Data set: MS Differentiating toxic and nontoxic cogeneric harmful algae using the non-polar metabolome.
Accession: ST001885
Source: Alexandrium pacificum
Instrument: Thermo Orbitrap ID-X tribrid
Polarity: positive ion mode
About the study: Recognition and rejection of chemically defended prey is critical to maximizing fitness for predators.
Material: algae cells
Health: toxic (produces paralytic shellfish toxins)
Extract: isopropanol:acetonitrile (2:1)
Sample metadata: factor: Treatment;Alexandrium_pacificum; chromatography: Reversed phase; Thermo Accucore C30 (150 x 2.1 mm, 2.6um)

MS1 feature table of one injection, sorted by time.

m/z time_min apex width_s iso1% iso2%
730.583 3.17 1.3e6 3 - -
624.483 3.17 1.1e6 4 46 -
754.656 3.17 9.6e5 10 - -
740.640 3.17 9.5e5 7 - -
696.650 3.17 9.0e5 19 - -
787.464 3.17 8.9e5 4 - -
652.515 3.17 8.7e5 4 - -
709.654 3.17 8.3e5 21 - -
768.672 3.17 7.4e5 20 - -
810.540 3.17 7.1e5 3 - -
650.478 3.18 2.4e6 4 39 -
640.588 3.18 1.3e6 10 47 -
714.531 3.18 1.2e6 5 - -
605.420 3.18 9.1e5 4 - -
331.227 3.18 7.9e5 3 - -
888.635 3.19 2.0e6 4 74 -
870.588 3.19 1.8e6 8 60 -
395.388 3.19 1.4e6 4 21 -
666.640 3.19 1.1e6 9 49 -
653.627 3.19 9.9e5 7 - -
694.562 3.19 8.0e5 4 - -
841.579 3.20 2.2e6 7 - -
652.588 3.20 2.0e6 33 - -
664.536 3.20 1.9e6 3 51 30
627.402 3.20 1.6e6 4 37 -
638.608 3.20 1.6e6 16 - -
638.499 3.20 1.5e6 7 41 -
465.430 3.20 1.4e6 7 42 -
566.551 3.20 1.4e6 6 - -
482.457 3.20 1.4e6 5 28 -
722.666 3.20 1.1e6 10 - -
738.661 3.20 1.1e6 23 - -
725.649 3.20 7.2e5 21 73 -
795.502 3.20 2.3e6 3 36 -
708.650 3.20 1.2e6 21 - -
812.604 3.20 7.6e5 6 60 -
814.583 3.21 3.0e6 4 59 -
481.425 3.22 2.2e6 4 25 -
728.567 3.23 2.1e6 4 35 -
1021.592 3.23 1.4e6 4 63 -
